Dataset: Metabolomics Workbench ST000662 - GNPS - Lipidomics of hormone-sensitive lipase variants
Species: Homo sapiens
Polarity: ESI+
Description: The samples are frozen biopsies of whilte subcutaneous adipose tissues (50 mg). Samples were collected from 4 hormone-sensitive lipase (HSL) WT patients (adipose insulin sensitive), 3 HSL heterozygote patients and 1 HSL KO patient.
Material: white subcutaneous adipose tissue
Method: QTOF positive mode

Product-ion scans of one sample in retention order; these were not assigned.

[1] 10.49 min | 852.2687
549.487: 45; 550.491: 115; 551.501: 274; 552.506: 545; 553.509: 313; 577.518: 349; 578.522: 999; 579.525: 683; 606.552: 66; 607.557: 48.

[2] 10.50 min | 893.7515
59.065: 47; 551.504: 44; 552.506: 21; 577.518: 108; 578.520: 50; 593.541: 18; 603.533: 21; 604.540: 20; 605.539: 14; 609.549: 17; 619.530: 13; 858.767: 18; 891.788: 21; 893.756: 999.

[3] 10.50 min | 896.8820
262.253: 97; 264.267: 60; 549.520: 8; 575.500: 41; 577.519: 14; 597.489: 29; 599.500: 64; 601.514: 14; 612.606: 108; 614.623: 58; 623.501: 19; 879.747: 49; 894.032: 11; 896.876: 999.

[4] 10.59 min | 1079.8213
116.968: 57; 195.036: 999; 601.515: 112; 603.531: 88; 605.545: 41; 627.532: 55; 629.546: 130; 631.561: 112; 1079.815: 648.

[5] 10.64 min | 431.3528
116.969: 278; 134.979: 44; 151.076: 33; 163.112: 36; 164.116: 37; 165.091: 230; 166.095: 223; 167.071: 111; 167.097: 75; 195.036: 825; 206.126: 40; 237.084: 999; 403.350: 47; 413.370: 36.

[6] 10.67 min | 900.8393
265.253: 31; 339.290: 31; 577.518: 38; 599.502: 89; 601.518: 999; 602.523: 38; 603.533: 680; 627.534: 52; 865.762: 33; 883.773: 240.

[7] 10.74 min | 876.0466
575.504: 549; 576.507: 999; 577.519: 589; 578.522: 730; 601.519: 397; 602.523: 886; 603.534: 216; 604.537: 168; 858.761: 179.

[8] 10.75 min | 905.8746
577.518: 340; 578.520: 293; 603.531: 764; 604.536: 963; 605.547: 999; 606.550: 971; 607.362: 105; 607.571: 238; 607.807: 109; 608.563: 163; 631.564: 199; 632.568: 342; 633.581: 118; 888.807: 218.

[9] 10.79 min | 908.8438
578.519: 19; 579.523: 27; 580.527: 15; 604.537: 57; 605.541: 135; 606.546: 239; 607.553: 289; 608.559: 268; 609.563: 180; 634.577: 28; 635.579: 26; 891.817: 20; 905.948: 15; 908.834: 999.

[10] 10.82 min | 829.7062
151.076: 8; 285.112: 15; 299.128: 107; 429.335: 13; 550.402: 62; 551.408: 13; 563.408: 124; 565.424: 11; 605.455: 8; 801.708: 18; 811.693: 14; 814.682: 11; 827.065: 17; 829.705: 999.

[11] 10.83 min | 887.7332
587.502: 96; 588.506: 192; 589.518: 124; 590.521: 271; 600.506: 91; 601.517: 507; 602.521: 999; 603.534: 825; 604.537: 786; 605.549: 810; 629.548: 88; 630.551: 203; 869.791: 108; 870.777: 207.

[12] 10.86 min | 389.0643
116.969: 363; 134.979: 57; 195.037: 999; 371.055: 170; 389.065: 60.
